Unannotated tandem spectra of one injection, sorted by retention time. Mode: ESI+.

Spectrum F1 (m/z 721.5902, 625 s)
| mass/charge | RelativeIntensity |
| ----- | ----- |
| 155.0624 | 637 |
| 214.1400 | 687 |
| 221.1564 | 612 |
| 226.9525 | 637 |
| 226.9888 | 624 |
| 232.0960 | 612 |
| 279.0934 | 850 |
| 283.2241 | 962 |
| 285.1431 | 999 |
| 351.9132 | 637 |
| 613.2121 | 624 |
| 675.5392 | 874 |
| 719.4749 | 662 |
| 719.8069 | 675 |

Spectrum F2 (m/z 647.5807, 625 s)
| mass/charge | RelativeIntensity |
| ----- | ----- |
| 116.0566 | 256 |
| 235.1295 | 948 |
| 320.2237 | 262 |
| 375.2614 | 194 |
| 430.9146 | 218 |
| 447.9038 | 239 |
| 463.2188 | 191 |
| 475.4109 | 228 |
| 561.2786 | 324 |
| 563.2586 | 198 |
| 578.2878 | 999 |
| 612.4152 | 215 |
| 644.5018 | 225 |
| 645.4927 | 481 |

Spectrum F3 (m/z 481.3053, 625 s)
| mass/charge | RelativeIntensity |
| ----- | ----- |
| 149.1309 | 155 |
| 201.0782 | 112 |
| 259.0800 | 107 |
| 291.0167 | 129 |
| 325.0925 | 109 |
| 362.9816 | 109 |
| 412.7242 | 121 |
| 413.2377 | 114 |
| 417.2279 | 155 |
| 437.2539 | 112 |
| 441.2977 | 999 |
| 441.3581 | 138 |
| 442.3021 | 158 |
| 461.2472 | 116 |

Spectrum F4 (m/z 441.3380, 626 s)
| mass/charge | RelativeIntensity |
| ----- | ----- |
| 144.0713 | 763 |
| 189.1029 | 708 |
| 217.1032 | 624 |
| 233.1706 | 791 |
| 270.3107 | 680 |
| 292.1314 | 708 |
| 294.2884 | 749 |
| 307.9086 | 791 |
| 332.1741 | 749 |
| 350.1015 | 735 |
| 399.2543 | 722 |
| 438.2412 | 999 |
| 439.3370 | 957 |
| 439.3915 | 694 |

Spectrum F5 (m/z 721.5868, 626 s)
| mass/charge | RelativeIntensity |
| ----- | ----- |
| 166.1215 | 683 |
| 204.1091 | 607 |
| 215.0876 | 632 |
| 226.9540 | 772 |
| 244.1635 | 595 |
| 271.1260 | 595 |
| 271.2931 | 797 |
| 283.2178 | 658 |
| 304.2785 | 632 |
| 381.3383 | 607 |
| 422.2714 | 595 |
| 430.9161 | 999 |
| 543.4695 | 709 |
| 686.9508 | 607 |

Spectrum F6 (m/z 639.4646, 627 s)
| mass/charge | RelativeIntensity |
| ----- | ----- |
| 131.0901 | 521 |
| 135.0012 | 461 |
| 159.9700 | 444 |
| 172.1174 | 427 |
| 226.9485 | 854 |
| 227.9433 | 581 |
| 232.9853 | 606 |
| 259.1218 | 752 |
| 283.2625 | 999 |
| 284.2603 | 427 |
| 502.8717 | 444 |
| 562.2902 | 546 |
| 636.3331 | 606 |
| 636.4945 | 521 |

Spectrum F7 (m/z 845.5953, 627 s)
| mass/charge | RelativeIntensity |
| ----- | ----- |
| 107.9683 | 135 |
| 226.9523 | 192 |
| 315.1979 | 162 |
| 360.2634 | 256 |
| 361.2283 | 143 |
| 427.2808 | 588 |
| 428.2838 | 189 |
| 441.2959 | 409 |
| 543.2927 | 999 |
| 544.2988 | 167 |
| 807.9946 | 167 |
| 842.5463 | 212 |
| 843.5005 | 194 |
| 843.5480 | 293 |

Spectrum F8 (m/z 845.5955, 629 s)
| mass/charge | RelativeIntensity |
| ----- | ----- |
| 171.0771 | 179 |
| 187.1131 | 176 |
| 217.1206 | 176 |
| 226.9519 | 226 |
| 315.1571 | 182 |
| 427.2356 | 235 |
| 427.2776 | 239 |
| 428.2921 | 192 |
| 441.2955 | 999 |
| 442.2993 | 377 |
| 543.2922 | 813 |
| 544.2941 | 371 |
| 681.6249 | 217 |
| 747.5869 | 176 |

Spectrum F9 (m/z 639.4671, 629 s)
| mass/charge | RelativeIntensity |
| ----- | ----- |
| 150.1289 | 248 |
| 158.9622 | 248 |
| 226.9510 | 390 |
| 231.1389 | 335 |
| 255.2293 | 335 |
| 257.0787 | 269 |
| 283.2647 | 999 |
| 285.2653 | 248 |
| 363.9432 | 274 |
| 428.3243 | 248 |
| 445.0699 | 253 |
| 460.7601 | 319 |
| 636.4795 | 375 |
| 637.3769 | 330 |

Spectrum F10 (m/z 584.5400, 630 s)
| mass/charge | RelativeIntensity |
| ----- | ----- |
| 158.9632 | 613 |
| 226.9487 | 503 |
| 315.1802 | 489 |
| 327.2020 | 379 |
| 379.9196 | 620 |
| 430.9394 | 386 |
| 441.3185 | 923 |
| 442.3139 | 475 |
| 536.6156 | 372 |
| 567.4584 | 999 |
| 571.8458 | 413 |
| 581.4617 | 413 |
| 582.6798 | 420 |
| 582.8941 | 427 |

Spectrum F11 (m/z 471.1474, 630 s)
| mass/charge | RelativeIntensity |
| ----- | ----- |
| 129.9880 | 359 |
| 137.1368 | 239 |
| 149.0994 | 239 |
| 172.1121 | 999 |
| 200.9525 | 281 |
| 245.1160 | 239 |
| 265.9665 | 376 |
| 336.9291 | 413 |
| 407.3771 | 219 |
| 427.2771 | 260 |
| 468.3091 | 252 |
| 469.2525 | 363 |
| 469.2855 | 272 |
| 469.3812 | 681 |

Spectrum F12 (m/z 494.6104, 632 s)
| mass/charge | RelativeIntensity |
| ----- | ----- |
| 137.1183 | 204 |
| 143.0509 | 200 |
| 189.0210 | 184 |
| 203.9188 | 188 |
| 226.9516 | 999 |
| 242.2841 | 220 |
| 270.3147 | 355 |
| 362.9231 | 281 |
| 425.1308 | 192 |
| 427.2816 | 212 |
| 428.2981 | 184 |
| 455.3009 | 306 |
| 491.3650 | 249 |
| 492.3780 | 188 |

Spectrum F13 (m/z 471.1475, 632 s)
| mass/charge | RelativeIntensity |
| ----- | ----- |
| 116.0591 | 585 |
| 118.0483 | 326 |
| 129.9829 | 318 |
| 172.0914 | 326 |
| 172.1165 | 999 |
| 265.9626 | 444 |
| 270.0328 | 392 |
| 288.0340 | 326 |
| 351.1786 | 333 |
| 384.1534 | 326 |
| 400.2275 | 326 |
| 401.2247 | 326 |
| 468.3654 | 363 |
| 469.2660 | 533 |

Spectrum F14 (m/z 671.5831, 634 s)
| mass/charge | RelativeIntensity |
| ----- | ----- |
| 234.1579 | 379 |
| 273.1869 | 245 |
| 275.1598 | 999 |
| 276.1617 | 282 |
| 283.2599 | 185 |
| 311.2964 | 245 |
| 315.1909 | 530 |
| 316.1965 | 194 |
| 343.2255 | 487 |
| 469.2744 | 284 |
| 625.5159 | 564 |
| 626.5216 | 278 |
| 668.6143 | 211 |
| 669.4509 | 461 |

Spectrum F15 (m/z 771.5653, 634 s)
| mass/charge | RelativeIntensity |
| ----- | ----- |
| 147.1136 | 347 |
| 158.9700 | 584 |
| 222.1195 | 367 |
| 226.9516 | 924 |
| 227.9554 | 347 |
| 272.1888 | 374 |
| 362.9328 | 482 |
| 430.9160 | 604 |
| 493.2793 | 999 |
| 498.9016 | 571 |
| 519.2943 | 441 |
| 603.4017 | 408 |
| 634.4151 | 469 |
| 634.8864 | 387 |

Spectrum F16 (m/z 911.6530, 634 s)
| mass/charge | RelativeIntensity |
| ----- | ----- |
| 226.9520 | 294 |
| 469.2726 | 152 |
| 494.5632 | 999 |
| 495.5722 | 547 |
| 496.5679 | 218 |
| 631.3254 | 280 |
| 684.3666 | 169 |
| 745.4867 | 240 |
| 746.4913 | 240 |
| 771.4924 | 172 |
| 772.5034 | 261 |
| 889.3915 | 172 |
| 909.5580 | 158 |
| 909.6447 | 550 |

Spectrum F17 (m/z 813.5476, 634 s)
| mass/charge | RelativeIntensity |
| ----- | ----- |
| 226.9567 | 44 |
| 282.0704 | 44 |
| 399.2167 | 40 |
| 469.2761 | 284 |
| 470.2802 | 52 |
| 517.2708 | 63 |
| 518.2890 | 46 |
| 745.4836 | 999 |
| 746.4865 | 497 |
| 747.4904 | 130 |
| 748.4979 | 41 |
| 767.4615 | 59 |
| 768.4564 | 46 |
| 811.6204 | 41 |

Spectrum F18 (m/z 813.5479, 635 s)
| mass/charge | RelativeIntensity |
| ----- | ----- |
| 281.0620 | 25 |
| 469.2769 | 172 |
| 470.2804 | 37 |
| 517.2757 | 54 |
| 518.2750 | 52 |
| 745.4842 | 999 |
| 746.4905 | 473 |
| 747.4905 | 134 |
| 748.4911 | 33 |
| 767.4659 | 58 |
| 768.4791 | 29 |
| 811.5917 | 27 |

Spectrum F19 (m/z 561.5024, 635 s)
| mass/charge | RelativeIntensity |
| ----- | ----- |
| 105.0686 | 182 |
| 149.1315 | 177 |
| 159.1164 | 172 |
| 161.1312 | 190 |
| 211.2053 | 124 |
| 241.1956 | 233 |
| 259.2064 | 579 |
| 260.2085 | 149 |
| 285.2414 | 999 |
| 286.2450 | 216 |
| 287.2500 | 128 |
| 333.2395 | 296 |
| 543.4365 | 227 |
| 559.5504 | 115 |

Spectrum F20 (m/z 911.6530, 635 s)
| mass/charge | RelativeIntensity |
| ----- | ----- |
| 149.0970 | 175 |
| 214.0937 | 178 |
| 315.1241 | 166 |
| 361.2590 | 194 |
| 441.2979 | 169 |
| 494.5630 | 999 |
| 495.5737 | 323 |
| 631.3296 | 873 |
| 632.3256 | 261 |
| 683.3518 | 492 |
| 745.4770 | 292 |
| 772.5103 | 194 |
| 813.5167 | 172 |
| 909.6467 | 363 |

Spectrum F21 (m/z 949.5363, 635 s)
| mass/charge | RelativeIntensity |
| ----- | ----- |
| 158.9629 | 89 |
| 226.9480 | 203 |
| 228.9661 | 89 |
| 321.1723 | 95 |
| 327.1916 | 81 |
| 469.2788 | 243 |
| 517.2727 | 90 |
| 529.4328 | 130 |
| 558.2590 | 99 |
| 745.4861 | 999 |
| 746.4858 | 481 |
| 747.4899 | 134 |
| 903.4401 | 190 |
| 904.4454 | 172 |

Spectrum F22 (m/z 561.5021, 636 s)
| mass/charge | RelativeIntensity |
| ----- | ----- |
| 161.1319 | 184 |
| 175.1461 | 176 |
| 185.1301 | 77 |
| 189.1687 | 77 |
| 207.1368 | 80 |
| 213.1655 | 78 |
| 241.1949 | 185 |
| 259.2040 | 389 |
| 285.2414 | 999 |
| 286.2451 | 137 |
| 333.2396 | 259 |
| 543.4376 | 139 |
| 558.5561 | 77 |
| 559.4274 | 87 |

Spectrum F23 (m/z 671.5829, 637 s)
| mass/charge | RelativeIntensity |
| ----- | ----- |
| 234.1593 | 225 |
| 235.1299 | 90 |
| 263.1590 | 89 |
| 275.1610 | 999 |
| 276.1644 | 219 |
| 303.1985 | 111 |
| 315.1930 | 695 |
| 316.1930 | 246 |
| 343.2238 | 293 |
| 344.2296 | 115 |
| 345.2346 | 363 |
| 625.5150 | 314 |
| 626.5177 | 187 |
| 669.4092 | 131 |

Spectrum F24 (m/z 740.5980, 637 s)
| mass/charge | RelativeIntensity |
| ----- | ----- |
| 175.1432 | 62 |
| 185.0409 | 66 |
| 211.2046 | 97 |
| 259.2043 | 93 |
| 285.2411 | 487 |
| 286.2467 | 100 |
| 333.2411 | 144 |
| 447.2903 | 82 |
| 469.2762 | 999 |
| 470.2775 | 78 |
| 517.2755 | 414 |
| 543.4423 | 64 |
| 561.4504 | 192 |
| 562.4509 | 125 |

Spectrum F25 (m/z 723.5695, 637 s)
| mass/charge | RelativeIntensity |
| ----- | ----- |
| 259.2069 | 143 |
| 285.2404 | 999 |
| 286.2872 | 100 |
| 305.1735 | 155 |
| 333.2431 | 191 |
| 351.2644 | 129 |
| 441.2960 | 136 |
| 442.8692 | 107 |
| 543.4358 | 129 |
| 547.4684 | 97 |
| 561.4470 | 362 |
| 562.4513 | 138 |
| 705.4863 | 224 |
| 721.5212 | 238 |

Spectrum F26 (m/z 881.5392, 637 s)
| mass/charge | RelativeIntensity |
| ----- | ----- |
| 235.1043 | 40 |
| 373.2601 | 46 |
| 466.5283 | 49 |
| 469.2729 | 69 |
| 470.2823 | 51 |
| 471.1056 | 94 |
| 473.1020 | 41 |
| 517.2739 | 56 |
| 745.4838 | 999 |
| 746.4904 | 392 |
| 747.4866 | 118 |
| 748.4948 | 68 |
| 771.4927 | 52 |
| 879.5323 | 46 |

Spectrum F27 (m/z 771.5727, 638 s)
| mass/charge | RelativeIntensity |
| ----- | ----- |
| 149.1335 | 83 |
| 185.0411 | 80 |
| 243.0882 | 122 |
| 307.2239 | 83 |
| 308.2312 | 71 |
| 337.2709 | 82 |
| 491.2629 | 999 |
| 492.2650 | 238 |
| 493.2780 | 321 |
| 498.9054 | 113 |
| 519.2933 | 204 |
| 521.3074 | 418 |
| 522.3129 | 83 |
| 566.8844 | 98 |

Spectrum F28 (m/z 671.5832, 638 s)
| mass/charge | RelativeIntensity |
| ----- | ----- |
| 234.1569 | 273 |
| 275.1605 | 999 |
| 276.1665 | 96 |
| 283.2606 | 86 |
| 287.1969 | 97 |
| 312.2941 | 79 |
| 315.1914 | 590 |
| 316.1959 | 226 |
| 343.2215 | 208 |
| 344.2298 | 164 |
| 345.2373 | 116 |
| 361.2301 | 86 |
| 625.5161 | 427 |
| 626.5154 | 194 |

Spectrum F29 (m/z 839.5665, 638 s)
| mass/charge | RelativeIntensity |
| ----- | ----- |
| 226.9515 | 63 |
| 421.3193 | 55 |
| 491.2537 | 235 |
| 493.2722 | 66 |
| 519.2950 | 87 |
| 521.3096 | 105 |
| 595.8583 | 61 |
| 771.4992 | 999 |
| 772.5045 | 379 |
| 773.5103 | 154 |
| 793.4659 | 84 |
| 836.5856 | 81 |
| 837.5683 | 64 |
| 839.5757 | 69 |

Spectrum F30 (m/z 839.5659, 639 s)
| mass/charge | RelativeIntensity |
| ----- | ----- |
| 226.9524 | 306 |
| 294.9432 | 142 |
| 300.0826 | 99 |
| 427.2834 | 101 |
| 479.2939 | 105 |
| 492.2719 | 94 |
| 521.3082 | 119 |
| 634.8837 | 205 |
| 642.1372 | 96 |
| 771.5009 | 999 |
| 772.5040 | 679 |
| 773.5110 | 220 |
| 793.4764 | 168 |
| 836.5648 | 117 |

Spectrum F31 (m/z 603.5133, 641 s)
| mass/charge | RelativeIntensity |
| ----- | ----- |
| 142.9365 | 999 |
| 183.0982 | 279 |
| 186.0858 | 263 |
| 199.1670 | 273 |
| 227.9133 | 279 |
| 275.1605 | 631 |
| 297.1664 | 284 |
| 315.1921 | 447 |
| 401.2631 | 368 |
| 523.2828 | 794 |
| 524.2829 | 542 |
| 541.2892 | 463 |
| 599.9017 | 263 |
| 601.4678 | 978 |

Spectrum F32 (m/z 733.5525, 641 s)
| mass/charge | RelativeIntensity |
| ----- | ----- |
| 145.0475 | 198 |
| 164.9259 | 191 |
| 200.9740 | 195 |
| 232.9762 | 180 |
| 304.9072 | 202 |
| 441.3041 | 275 |
| 469.2762 | 217 |
| 470.2706 | 309 |
| 529.3574 | 195 |
| 702.8770 | 180 |
| 731.4147 | 220 |
| 731.5136 | 180 |
| 731.5582 | 397 |
| 733.5435 | 999 |

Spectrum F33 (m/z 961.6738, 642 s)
| mass/charge | RelativeIntensity |
| ----- | ----- |
| 261.1455 | 153 |
| 314.2733 | 196 |
| 344.8898 | 153 |
| 362.9268 | 221 |
| 442.2989 | 321 |
| 540.4501 | 201 |
| 546.4591 | 258 |
| 659.3579 | 999 |
| 660.3673 | 289 |
| 661.3677 | 204 |
| 705.3497 | 443 |
| 706.3437 | 236 |
| 799.5311 | 216 |
| 959.5923 | 182 |

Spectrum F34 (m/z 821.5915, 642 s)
| mass/charge | RelativeIntensity |
| ----- | ----- |
| 130.1577 | 547 |
| 315.1983 | 683 |
| 318.1765 | 515 |
| 335.2643 | 484 |
| 362.9262 | 610 |
| 493.2881 | 536 |
| 517.2776 | 999 |
| 519.2870 | 726 |
| 531.8972 | 505 |
| 546.3237 | 568 |
| 548.4916 | 515 |
| 741.5715 | 505 |
| 753.5086 | 536 |
| 819.5570 | 652 |

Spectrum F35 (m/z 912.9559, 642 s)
| mass/charge | RelativeIntensity |
| ----- | ----- |
| 218.9309 | 40 |
| 226.9476 | 45 |
| 260.1095 | 37 |
| 301.8986 | 44 |
| 364.2343 | 42 |
| 494.5639 | 999 |
| 495.5700 | 259 |
| 495.7086 | 67 |
| 496.5714 | 58 |
| 497.5623 | 43 |
| 631.3805 | 38 |
| 908.6519 | 38 |
| 909.6347 | 45 |
| 910.6609 | 62 |

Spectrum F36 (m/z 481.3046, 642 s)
| mass/charge | RelativeIntensity |
| ----- | ----- |
| 107.0482 | 40 |
| 127.1489 | 37 |
| 149.0188 | 38 |
| 210.1127 | 51 |
| 226.9591 | 47 |
| 315.1496 | 70 |
| 316.1741 | 41 |
| 441.2957 | 999 |
| 442.2370 | 42 |
| 442.3015 | 300 |
| 443.3212 | 40 |
| 478.3143 | 54 |
| 479.2655 | 54 |
| 479.3090 | 45 |

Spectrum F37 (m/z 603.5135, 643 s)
| mass/charge | RelativeIntensity |
| ----- | ----- |
| 142.9369 | 538 |
| 227.2050 | 435 |
| 234.1580 | 441 |
| 235.1592 | 597 |
| 275.1573 | 876 |
| 315.1971 | 493 |
| 421.2132 | 370 |
| 427.8555 | 376 |
| 523.2780 | 629 |
| 523.3102 | 525 |
| 524.2824 | 831 |
| 566.5388 | 363 |
| 601.3524 | 480 |
| 601.4617 | 999 |

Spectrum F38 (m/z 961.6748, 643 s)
| mass/charge | RelativeIntensity |
| ----- | ----- |
| 201.1265 | 197 |
| 226.9510 | 329 |
| 441.3006 | 348 |
| 442.2992 | 184 |
| 539.4478 | 325 |
| 546.4523 | 216 |
| 659.3597 | 999 |
| 660.3639 | 525 |
| 661.3682 | 219 |
| 705.3431 | 203 |
| 706.3441 | 406 |
| 707.3478 | 206 |
| 800.5391 | 219 |
| 959.6121 | 216 |

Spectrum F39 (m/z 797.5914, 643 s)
| mass/charge | RelativeIntensity |
| ----- | ----- |
| 127.0390 | 188 |
| 226.9550 | 239 |
| 368.8812 | 242 |
| 441.2936 | 213 |
| 443.3048 | 226 |
| 497.3138 | 254 |
| 519.2919 | 999 |
| 520.2909 | 547 |
| 521.2948 | 194 |
| 659.2661 | 232 |
| 793.5200 | 239 |
| 794.5510 | 251 |
| 794.6083 | 194 |
| 795.5442 | 239 |

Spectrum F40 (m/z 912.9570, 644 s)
| mass/charge | RelativeIntensity |
| ----- | ----- |
| 217.9398 | 40 |
| 362.9272 | 52 |
| 371.1792 | 46 |
| 441.2960 | 57 |
| 494.5645 | 999 |
| 495.5674 | 492 |
| 496.5691 | 106 |
| 577.4231 | 45 |
| 631.3202 | 50 |
| 838.5382 | 40 |
| 843.5793 | 40 |
| 909.6454 | 45 |
| 909.7560 | 61 |
| 910.7106 | 42 |

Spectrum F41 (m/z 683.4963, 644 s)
| mass/charge | RelativeIntensity |
| ----- | ----- |
| 127.0749 | 790 |
| 132.9835 | 820 |
| 197.1334 | 686 |
| 199.1334 | 835 |
| 216.9216 | 686 |
| 266.1717 | 716 |
| 290.1622 | 775 |
| 291.1351 | 790 |
| 346.2549 | 686 |
| 351.2532 | 671 |
| 441.2918 | 760 |
| 543.4049 | 686 |
| 546.4460 | 999 |
| 650.4341 | 730 |

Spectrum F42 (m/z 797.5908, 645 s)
| mass/charge | RelativeIntensity |
| ----- | ----- |
| 145.0764 | 57 |
| 149.1286 | 87 |
| 150.1242 | 81 |
| 184.8906 | 61 |
| 226.9497 | 101 |
| 232.9072 | 102 |
| 335.2590 | 100 |
| 497.3090 | 81 |
| 519.2932 | 999 |
| 520.2896 | 272 |
| 521.2951 | 118 |
| 729.4555 | 70 |
| 794.5100 | 66 |
| 795.5084 | 64 |

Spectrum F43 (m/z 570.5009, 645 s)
| mass/charge | RelativeIntensity |
| ----- | ----- |
| 133.1005 | 484 |
| 150.1292 | 525 |
| 151.1072 | 484 |
| 265.9737 | 615 |
| 295.2364 | 514 |
| 313.3110 | 464 |
| 427.2177 | 474 |
| 481.1693 | 514 |
| 522.5819 | 474 |
| 535.8422 | 585 |
| 567.2874 | 999 |
| 567.3328 | 646 |
| 568.4270 | 666 |
| 568.6299 | 484 |

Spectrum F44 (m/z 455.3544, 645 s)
| mass/charge | RelativeIntensity |
| ----- | ----- |
| 141.1272 | 444 |
| 175.0104 | 422 |
| 176.0189 | 555 |
| 217.1062 | 510 |
| 282.1740 | 533 |
| 330.1463 | 488 |
| 335.1477 | 433 |
| 371.1677 | 422 |
| 390.1479 | 444 |
| 408.3298 | 477 |
| 423.2414 | 444 |
| 440.2264 | 422 |
| 453.2416 | 566 |
| 453.2831 | 999 |

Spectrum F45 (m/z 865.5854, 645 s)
| mass/charge | RelativeIntensity |
| ----- | ----- |
| 217.1092 | 191 |
| 232.9065 | 153 |
| 436.8672 | 150 |
| 441.2979 | 224 |
| 442.3008 | 250 |
| 443.3037 | 203 |
| 444.3030 | 143 |
| 519.2902 | 170 |
| 520.2963 | 165 |
| 797.5148 | 999 |
| 798.5204 | 431 |
| 799.5162 | 258 |
| 819.5070 | 141 |
| 861.5480 | 127 |

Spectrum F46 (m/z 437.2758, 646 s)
| mass/charge | RelativeIntensity |
| ----- | ----- |
| 182.9906 | 636 |
| 185.8877 | 999 |
| 227.2140 | 681 |
| 235.1226 | 636 |
| 279.8589 | 681 |
| 300.9714 | 696 |
| 301.1384 | 666 |
| 303.0580 | 621 |
| 315.1545 | 636 |
| 333.1651 | 651 |
| 371.1754 | 696 |
| 372.1690 | 817 |
| 434.7614 | 802 |
| 435.2122 | 621 |

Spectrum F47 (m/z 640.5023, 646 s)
| mass/charge | RelativeIntensity |
| ----- | ----- |
| 97.1031 | 337 |
| 115.1091 | 356 |
| 137.0974 | 325 |
| 147.0872 | 356 |
| 251.1536 | 331 |
| 262.8738 | 356 |
| 297.2542 | 325 |
| 306.8983 | 331 |
| 383.2259 | 456 |
| 570.4492 | 999 |
| 571.4527 | 612 |
| 637.9240 | 362 |
| 637.9670 | 450 |
| 638.5964 | 425 |

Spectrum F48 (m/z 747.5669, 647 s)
| mass/charge | RelativeIntensity |
| ----- | ----- |
| 97.0286 | 153 |
| 97.0658 | 181 |
| 107.9665 | 156 |
| 200.9482 | 169 |
| 226.9467 | 225 |
| 281.1722 | 166 |
| 307.2191 | 166 |
| 330.2369 | 159 |
| 345.2364 | 181 |
| 463.2794 | 162 |
| 469.2755 | 344 |
| 495.2953 | 181 |
| 613.4695 | 181 |
| 745.4828 | 999 |

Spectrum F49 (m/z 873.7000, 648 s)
| mass/charge | RelativeIntensity |
| ----- | ----- |
| 177.1720 | 92 |
| 226.9484 | 158 |
| 279.1638 | 81 |
| 315.1551 | 108 |
| 438.4998 | 112 |
| 441.2961 | 946 |
| 442.2995 | 421 |
| 455.3116 | 999 |
| 455.3882 | 91 |
| 456.3152 | 284 |
| 457.3157 | 147 |
| 471.1063 | 107 |
| 494.5606 | 116 |
| 871.5470 | 83 |

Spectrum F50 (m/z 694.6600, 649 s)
| mass/charge | RelativeIntensity |
| ----- | ----- |
| 298.2384 | 410 |
| 299.1612 | 999 |
| 300.1626 | 258 |
| 301.1696 | 161 |
| 304.2353 | 214 |
| 321.2346 | 165 |
| 369.2352 | 170 |
| 370.2435 | 575 |
| 625.5184 | 159 |
| 649.5204 | 194 |
| 651.5311 | 642 |
| 652.5392 | 212 |
| 691.5074 | 486 |
| 692.5173 | 444 |

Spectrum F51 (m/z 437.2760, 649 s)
| mass/charge | RelativeIntensity |
| ----- | ----- |
| 142.1740 | 631 |
| 149.0231 | 539 |
| 173.0744 | 578 |
| 173.1163 | 618 |
| 205.0771 | 631 |
| 286.3108 | 960 |
| 315.1576 | 539 |
| 366.2919 | 605 |
| 369.2878 | 578 |
| 418.2454 | 802 |
| 434.2181 | 749 |
| 435.2168 | 565 |
| 435.2486 | 815 |
| 435.3148 | 999 |

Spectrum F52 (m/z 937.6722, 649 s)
| mass/charge | RelativeIntensity |
| ----- | ----- |
| 158.9675 | 329 |
| 226.9479 | 407 |
| 276.1710 | 324 |
| 315.2302 | 290 |
| 322.8508 | 324 |
| 441.2965 | 999 |
| 442.2994 | 686 |
| 455.9849 | 301 |
| 494.5728 | 458 |
| 655.1831 | 307 |
| 657.3521 | 469 |
| 798.5304 | 346 |
| 806.5789 | 285 |
| 937.6627 | 469 |

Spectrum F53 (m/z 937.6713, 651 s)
| mass/charge | RelativeIntensity |
| ----- | ----- |
| 226.9506 | 903 |
| 261.1826 | 267 |
| 315.2831 | 283 |
| 347.0901 | 409 |
| 441.2939 | 999 |
| 442.2995 | 389 |
| 455.3107 | 328 |
| 508.5688 | 288 |
| 659.3615 | 570 |
| 681.3423 | 283 |
| 682.3691 | 303 |
| 772.5129 | 283 |
| 775.5275 | 272 |
| 933.6044 | 358 |

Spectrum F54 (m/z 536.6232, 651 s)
| mass/charge | RelativeIntensity |
| ----- | ----- |
| 109.1004 | 575 |
| 136.1111 | 966 |
| 158.9691 | 782 |
| 210.1175 | 532 |
| 254.2878 | 532 |
| 256.2661 | 586 |
| 265.9681 | 999 |
| 396.9142 | 521 |
| 507.2996 | 543 |
| 520.4664 | 554 |
| 533.5662 | 510 |
| 534.3695 | 521 |
| 534.4796 | 521 |
| 534.6012 | 510 |

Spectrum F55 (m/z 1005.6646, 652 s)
| mass/charge | RelativeIntensity |
| ----- | ----- |
| 226.9491 | 143 |
| 226.9771 | 104 |
| 250.1863 | 100 |
| 267.0329 | 98 |
| 441.4216 | 100 |
| 455.3096 | 113 |
| 700.3686 | 97 |
| 770.8492 | 119 |
| 937.5889 | 999 |
| 938.5872 | 488 |
| 939.5903 | 167 |
| 940.5844 | 102 |
| 950.2869 | 100 |
| 1003.5632 | 98 |

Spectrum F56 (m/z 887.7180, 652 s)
| mass/charge | RelativeIntensity |
| ----- | ----- |
| 215.1813 | 65 |
| 226.9521 | 102 |
| 294.9376 | 68 |
| 433.2235 | 58 |
| 455.3110 | 999 |
| 456.3152 | 365 |
| 457.3248 | 83 |
| 471.2868 | 63 |
| 490.2742 | 65 |
| 494.5610 | 101 |
| 495.5670 | 65 |
| 681.5061 | 57 |
| 885.3136 | 57 |
| 885.6027 | 67 |

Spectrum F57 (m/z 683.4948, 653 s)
| mass/charge | RelativeIntensity |
| ----- | ----- |
| 159.1281 | 717 |
| 199.0043 | 589 |
| 226.9521 | 999 |
| 239.1616 | 692 |
| 243.9431 | 641 |
| 307.1982 | 576 |
| 321.8611 | 576 |
| 331.1653 | 743 |
| 419.2332 | 576 |
| 474.2756 | 615 |
| 619.3785 | 589 |
| 619.5172 | 627 |
| 626.3813 | 615 |
| 681.6123 | 602 |

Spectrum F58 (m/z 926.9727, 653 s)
| mass/charge | RelativeIntensity |
| ----- | ----- |
| 226.9500 | 69 |
| 335.2657 | 67 |
| 362.9238 | 43 |
| 441.2983 | 48 |
| 494.5650 | 999 |
| 494.6505 | 45 |
| 495.5698 | 442 |
| 496.5709 | 63 |
| 545.3552 | 48 |
| 651.8561 | 39 |
| 857.5052 | 39 |
| 922.0062 | 58 |
| 923.0153 | 141 |
| 924.0168 | 124 |

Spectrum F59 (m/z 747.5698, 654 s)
| mass/charge | RelativeIntensity |
| ----- | ----- |
| 95.0880 | 308 |
| 149.0219 | 382 |
| 193.0616 | 322 |
| 226.9863 | 355 |
| 242.1407 | 295 |
| 336.8222 | 308 |
| 358.2399 | 322 |
| 388.2756 | 322 |
| 427.3192 | 369 |
| 472.9160 | 315 |
| 553.3732 | 302 |
| 745.4161 | 329 |
| 745.4777 | 999 |
| 745.5687 | 375 |

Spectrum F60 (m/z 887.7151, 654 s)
| mass/charge | RelativeIntensity |
| ----- | ----- |
| 158.9653 | 42 |
| 226.9556 | 133 |
| 327.2310 | 43 |
| 413.1335 | 44 |
| 455.3123 | 999 |
| 456.3160 | 288 |
| 457.1290 | 59 |
| 457.2884 | 57 |
| 466.5369 | 53 |
| 494.5601 | 124 |
| 495.5719 | 83 |
| 721.4753 | 45 |
| 885.5663 | 47 |
| 885.6091 | 63 |

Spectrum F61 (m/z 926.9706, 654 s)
| mass/charge | RelativeIntensity |
| ----- | ----- |
| 129.9909 | 43 |
| 151.1257 | 38 |
| 226.9456 | 86 |
| 243.9463 | 62 |
| 250.1801 | 41 |
| 255.9287 | 40 |
| 494.5646 | 999 |
| 495.5657 | 484 |
| 496.5793 | 149 |
| 497.5894 | 38 |
| 592.8193 | 38 |
| 860.5502 | 38 |
| 923.0050 | 201 |
| 924.0129 | 39 |

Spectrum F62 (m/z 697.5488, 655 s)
| mass/charge | RelativeIntensity |
| ----- | ----- |
| 158.9618 | 479 |
| 179.0647 | 299 |
| 220.1436 | 296 |
| 226.9452 | 299 |
| 253.1547 | 277 |
| 258.1564 | 598 |
| 298.2338 | 321 |
| 299.1591 | 999 |
| 322.2474 | 289 |
| 362.9288 | 314 |
| 430.9144 | 492 |
| 469.2694 | 302 |
| 539.4485 | 732 |
| 651.5266 | 517 |

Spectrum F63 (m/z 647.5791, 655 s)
| mass/charge | RelativeIntensity |
| ----- | ----- |
| 194.1281 | 92 |
| 235.1291 | 999 |
| 236.1309 | 111 |
| 292.2336 | 71 |
| 305.2793 | 100 |
| 319.2244 | 110 |
| 320.2308 | 122 |
| 321.2418 | 250 |
| 365.2225 | 82 |
| 475.4111 | 252 |
| 476.4058 | 125 |
| 601.5096 | 108 |
| 602.5249 | 84 |
| 645.4927 | 109 |

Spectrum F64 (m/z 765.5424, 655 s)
| mass/charge | RelativeIntensity |
| ----- | ----- |
| 226.9481 | 67 |
| 281.8366 | 54 |
| 388.8402 | 47 |
| 430.9165 | 66 |
| 470.2890 | 75 |
| 498.8943 | 50 |
| 566.9036 | 60 |
| 697.4839 | 999 |
| 698.4899 | 581 |
| 699.4934 | 143 |
| 719.4617 | 81 |
| 762.4445 | 81 |
| 762.5379 | 64 |
| 765.5342 | 80 |

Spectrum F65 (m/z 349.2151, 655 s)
| mass/charge | RelativeIntensity |
| ----- | ----- |
| 130.9877 | 344 |
| 160.1363 | 319 |
| 184.9881 | 302 |
| 197.1954 | 285 |
| 218.1720 | 361 |
| 261.1344 | 294 |
| 272.2513 | 378 |
| 323.2621 | 294 |
| 333.2633 | 336 |
| 347.1331 | 361 |
| 347.1872 | 756 |
| 347.2199 | 999 |
| 347.2515 | 336 |

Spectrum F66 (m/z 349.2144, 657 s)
| mass/charge | RelativeIntensity |
| ----- | ----- |
| 129.9851 | 549 |
| 160.1362 | 500 |
| 179.0947 | 612 |
| 197.2016 | 574 |
| 215.0935 | 587 |
| 223.0873 | 524 |
| 243.9397 | 524 |
| 265.0591 | 574 |
| 278.9540 | 474 |
| 281.2587 | 512 |
| 331.2462 | 537 |
| 346.2283 | 487 |
| 347.1648 | 999 |
| 347.2455 | 974 |

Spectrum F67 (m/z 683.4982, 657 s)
| mass/charge | RelativeIntensity |
| ----- | ----- |
| 206.0812 | 251 |
| 223.0159 | 261 |
| 250.1196 | 261 |
| 331.1557 | 293 |
| 484.3958 | 256 |
| 517.5247 | 288 |
| 548.4580 | 999 |
| 597.3275 | 293 |
| 614.3465 | 251 |
| 649.9161 | 267 |
| 670.0529 | 251 |
| 680.4487 | 272 |
| 680.5760 | 267 |
| 681.0230 | 319 |

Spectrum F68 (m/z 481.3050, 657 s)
| mass/charge | RelativeIntensity |
| ----- | ----- |
| 136.1018 | 76 |
| 149.0238 | 161 |
| 150.1266 | 78 |
| 199.1725 | 86 |
| 209.0399 | 86 |
| 226.2579 | 102 |
| 276.1757 | 81 |
| 278.1668 | 87 |
| 434.3319 | 75 |
| 441.2946 | 999 |
| 442.2975 | 291 |
| 443.2991 | 126 |
| 464.4456 | 75 |
| 479.2725 | 115 |

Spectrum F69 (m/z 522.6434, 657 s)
| mass/charge | RelativeIntensity |
| ----- | ----- |
| 143.0342 | 138 |
| 151.1475 | 149 |
| 238.2560 | 160 |
| 250.2513 | 160 |
| 311.2852 | 138 |
| 429.2765 | 144 |
| 455.3121 | 999 |
| 456.3121 | 185 |
| 480.5092 | 279 |
| 490.4610 | 233 |
| 508.4705 | 337 |
| 519.8451 | 152 |
| 520.2808 | 147 |
| 520.5827 | 212 |

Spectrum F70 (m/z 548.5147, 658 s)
| mass/charge | RelativeIntensity |
| ----- | ----- |
| 140.1407 | 602 |
| 173.0848 | 734 |
| 270.9852 | 759 |
| 439.2791 | 638 |
| 441.2988 | 722 |
| 472.3649 | 999 |
| 475.3290 | 602 |
| 481.2646 | 819 |
| 512.3228 | 602 |
| 519.0062 | 686 |
| 545.3737 | 975 |
| 545.4166 | 782 |
| 545.5537 | 650 |
| 546.3666 | 734 |

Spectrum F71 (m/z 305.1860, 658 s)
| mass/charge | RelativeIntensity |
| ----- | ----- |
| 91.0717 | 458 |
| 141.1082 | 505 |
| 172.1044 | 494 |
| 241.1877 | 494 |
| 303.1088 | 952 |
| 303.1388 | 999 |

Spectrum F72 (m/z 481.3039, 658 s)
| mass/charge | RelativeIntensity |
| ----- | ----- |
| 142.1668 | 92 |
| 226.9560 | 178 |
| 228.2243 | 149 |
| 228.2500 | 103 |
| 229.2371 | 96 |
| 247.2173 | 105 |
| 314.1639 | 109 |
| 364.8877 | 98 |
| 434.3320 | 126 |
| 439.1309 | 115 |
| 441.2958 | 999 |
| 442.2969 | 180 |
| 443.3006 | 136 |
| 479.2580 | 142 |

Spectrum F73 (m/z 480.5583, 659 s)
| mass/charge | RelativeIntensity |
| ----- | ----- |
| 214.2567 | 125 |
| 256.2596 | 116 |
| 261.1278 | 130 |
| 267.0912 | 130 |
| 276.0898 | 138 |
| 284.2890 | 157 |
| 293.1732 | 116 |
| 303.0545 | 130 |
| 323.2691 | 176 |
| 411.3148 | 119 |
| 437.4958 | 127 |
| 441.2968 | 999 |
| 442.3011 | 449 |
| 478.3087 | 154 |

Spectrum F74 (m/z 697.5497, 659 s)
| mass/charge | RelativeIntensity |
| ----- | ----- |
| 158.9628 | 742 |
| 173.0873 | 430 |
| 226.9525 | 867 |
| 258.1589 | 617 |
| 282.2729 | 479 |
| 299.1668 | 562 |
| 305.2492 | 416 |
| 311.2947 | 999 |
| 321.2350 | 409 |
| 369.3218 | 506 |
| 539.4313 | 687 |
| 694.4136 | 576 |
| 694.6047 | 416 |
| 695.5875 | 687 |

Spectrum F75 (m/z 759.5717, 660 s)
| mass/charge | RelativeIntensity |
| ----- | ----- |
| 225.2234 | 360 |
| 226.9488 | 844 |
| 325.2310 | 540 |
| 483.2958 | 999 |
| 484.3011 | 509 |
| 533.2469 | 354 |
| 556.8683 | 335 |
| 613.3849 | 347 |
| 697.4882 | 341 |
| 710.5853 | 459 |
| 755.4663 | 565 |
| 756.5239 | 596 |
| 757.0574 | 372 |
| 757.4742 | 360 |

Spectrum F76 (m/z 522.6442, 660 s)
| mass/charge | RelativeIntensity |
| ----- | ----- |
| 142.9318 | 413 |
| 196.0729 | 305 |
| 238.2569 | 317 |
| 250.2522 | 999 |
| 270.3205 | 347 |
| 388.8438 | 431 |
| 424.2734 | 311 |
| 441.2979 | 628 |
| 455.2326 | 317 |
| 455.3116 | 861 |
| 456.3120 | 634 |
| 480.5103 | 407 |
| 487.3215 | 311 |
| 508.4712 | 556 |

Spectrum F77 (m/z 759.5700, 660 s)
| mass/charge | RelativeIntensity |
| ----- | ----- |
| 226.9539 | 544 |
| 282.9565 | 504 |
| 315.1946 | 751 |
| 345.2448 | 616 |
| 483.2937 | 999 |
| 484.2953 | 575 |
| 488.8778 | 575 |
| 489.8815 | 560 |
| 517.2783 | 504 |
| 556.8418 | 528 |
| 697.4837 | 560 |
| 757.4510 | 600 |
| 757.4964 | 664 |
| 759.5661 | 664 |

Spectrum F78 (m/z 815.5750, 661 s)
| mass/charge | RelativeIntensity |
| ----- | ----- |
| 164.0632 | 61 |
| 307.2341 | 60 |
| 311.2711 | 78 |
| 469.2811 | 194 |
| 470.2805 | 76 |
| 494.5594 | 94 |
| 497.3113 | 81 |
| 519.2961 | 73 |
| 683.4190 | 62 |
| 747.4993 | 999 |
| 748.5014 | 287 |
| 749.5065 | 207 |
| 813.4959 | 134 |
| 813.5350 | 64 |

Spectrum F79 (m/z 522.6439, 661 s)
| mass/charge | RelativeIntensity |
| ----- | ----- |
| 134.0918 | 193 |
| 177.1585 | 171 |
| 180.9289 | 158 |
| 239.1367 | 237 |
| 298.3462 | 180 |
| 411.1532 | 164 |
| 455.3088 | 999 |
| 456.3051 | 155 |
| 480.5115 | 588 |
| 487.3039 | 155 |
| 508.4640 | 171 |
| 519.3370 | 256 |
| 520.3242 | 209 |
| 520.5814 | 376 |

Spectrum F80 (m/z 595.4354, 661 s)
| mass/charge | RelativeIntensity |
| ----- | ----- |
| 153.0938 | 419 |
| 185.8930 | 451 |
| 275.1250 | 427 |
| 311.9244 | 379 |
| 312.1389 | 379 |
| 358.2694 | 379 |
| 388.9576 | 379 |
| 455.3133 | 491 |
| 525.2829 | 999 |
| 525.3677 | 379 |
| 526.3058 | 411 |
| 537.2892 | 508 |
| 577.6522 | 419 |
| 593.4049 | 709 |

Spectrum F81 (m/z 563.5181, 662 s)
| mass/charge | RelativeIntensity |
| ----- | ----- |
| 130.1602 | 143 |
| 149.1285 | 134 |
| 173.1319 | 162 |
| 226.9496 | 217 |
| 261.2205 | 559 |
| 262.2222 | 208 |
| 285.2405 | 999 |
| 286.2430 | 244 |
| 335.2570 | 877 |
| 336.2613 | 315 |
| 520.5772 | 135 |
| 545.4524 | 375 |
| 546.4581 | 147 |
| 561.3921 | 378 |

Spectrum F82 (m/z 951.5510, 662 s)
| mass/charge | RelativeIntensity |
| ----- | ----- |
| 158.9667 | 148 |
| 226.9503 | 136 |
| 259.0732 | 109 |
| 469.2740 | 225 |
| 519.2941 | 148 |
| 559.2889 | 155 |
| 747.4983 | 999 |
| 747.6133 | 108 |
| 748.5023 | 497 |
| 749.5034 | 181 |
| 769.4763 | 168 |
| 905.4561 | 148 |
| 907.4664 | 108 |
| 949.6595 | 91 |

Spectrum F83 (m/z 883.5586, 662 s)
| mass/charge | RelativeIntensity |
| ----- | ----- |
| 455.3079 | 74 |
| 456.3154 | 73 |
| 469.2774 | 148 |
| 470.2780 | 81 |
| 494.5637 | 72 |
| 519.2931 | 54 |
| 747.4997 | 999 |
| 748.5024 | 530 |
| 748.6310 | 42 |
| 749.5078 | 157 |
| 838.4693 | 48 |
| 880.6552 | 53 |
| 881.6144 | 74 |
| 883.5638 | 50 |

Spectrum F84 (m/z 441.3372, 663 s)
| mass/charge | RelativeIntensity |
| ----- | ----- |
| 172.1122 | 127 |
| 224.1258 | 164 |
| 241.1319 | 122 |
| 242.2859 | 113 |
| 371.1664 | 235 |
| 373.2675 | 110 |
| 403.4065 | 127 |
| 438.2350 | 374 |
| 438.5009 | 999 |
| 438.8160 | 150 |
| 439.2343 | 142 |
| 439.2649 | 173 |
| 439.3108 | 113 |
| 439.5068 | 999 |

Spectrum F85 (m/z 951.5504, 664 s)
| mass/charge | RelativeIntensity |
| ----- | ----- |
| 469.2723 | 264 |
| 519.2939 | 147 |
| 559.2853 | 225 |
| 611.3745 | 90 |
| 747.5007 | 999 |
| 748.5058 | 444 |
| 749.5063 | 179 |
| 769.4808 | 242 |
| 770.4811 | 132 |
| 905.4473 | 190 |
| 906.4671 | 216 |
| 948.5930 | 91 |
| 949.5618 | 97 |
| 949.6641 | 115 |

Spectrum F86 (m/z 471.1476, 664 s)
| mass/charge | RelativeIntensity |
| ----- | ----- |
| 96.0821 | 445 |
| 116.0517 | 917 |
| 117.0579 | 827 |
| 128.1416 | 381 |
| 133.9489 | 481 |
| 172.1154 | 999 |
| 181.1244 | 390 |
| 253.0807 | 454 |
| 265.9625 | 436 |
| 320.2135 | 427 |
| 451.3729 | 372 |
| 469.2510 | 681 |
| 469.3233 | 927 |
| 469.3856 | 954 |

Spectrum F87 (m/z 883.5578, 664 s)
| mass/charge | RelativeIntensity |
| ----- | ----- |
| 211.1983 | 49 |
| 335.2664 | 51 |
| 336.9240 | 45 |
| 441.3040 | 47 |
| 455.3122 | 66 |
| 469.2777 | 185 |
| 494.5644 | 70 |
| 519.2922 | 68 |
| 747.4997 | 999 |
| 748.5038 | 427 |
| 749.5063 | 196 |
| 750.5038 | 46 |
| 880.6277 | 54 |
| 880.6806 | 49 |

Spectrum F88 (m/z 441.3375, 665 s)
| mass/charge | RelativeIntensity |
| ----- | ----- |
| 161.1349 | 42 |
| 218.7983 | 67 |
| 273.0561 | 44 |
| 284.0087 | 43 |
| 330.2365 | 55 |
| 357.1432 | 48 |
| 370.1713 | 43 |
| 371.1615 | 72 |
| 372.1611 | 72 |
| 421.3600 | 49 |
| 438.2375 | 85 |
| 438.5016 | 999 |
| 439.2388 | 86 |
| 439.5059 | 482 |

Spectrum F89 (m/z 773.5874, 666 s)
| mass/charge | RelativeIntensity |
| ----- | ----- |
| 97.0657 | 148 |
| 226.9532 | 378 |
| 343.2270 | 180 |
| 345.2388 | 161 |
| 362.9249 | 261 |
| 430.9111 | 437 |
| 494.5636 | 372 |
| 495.3014 | 307 |
| 496.2957 | 209 |
| 519.2872 | 178 |
| 522.6072 | 155 |
| 758.4596 | 127 |
| 770.5912 | 119 |
| 771.4854 | 999 |

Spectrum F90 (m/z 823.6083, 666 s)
| mass/charge | RelativeIntensity |
| ----- | ----- |
| 226.9531 | 294 |
| 247.1452 | 273 |
| 273.1613 | 273 |
| 391.2411 | 252 |
| 415.2671 | 263 |
| 464.8959 | 263 |
| 494.5663 | 309 |
| 519.2849 | 669 |
| 545.3109 | 999 |
| 546.3049 | 541 |
| 671.4338 | 268 |
| 821.4420 | 288 |
| 821.5929 | 577 |
| 821.9266 | 268 |

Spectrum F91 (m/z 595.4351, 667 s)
| mass/charge | RelativeIntensity |
| ----- | ----- |
| 133.0820 | 313 |
| 311.3026 | 313 |
| 313.2178 | 307 |
| 315.1947 | 408 |
| 316.1928 | 329 |
| 497.2827 | 625 |
| 498.2812 | 413 |
| 525.2889 | 564 |
| 593.2704 | 413 |
| 593.3386 | 486 |
| 593.3527 | 391 |
| 593.4110 | 480 |
| 593.4843 | 999 |
| 593.6384 | 385 |

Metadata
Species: Cyanobacteria
Instrument: maXis
Preparation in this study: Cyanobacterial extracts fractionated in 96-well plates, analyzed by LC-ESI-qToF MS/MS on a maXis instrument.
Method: LC-ESI-qToF MS/MS, maXis
Title: Cyanobacteria
Accession: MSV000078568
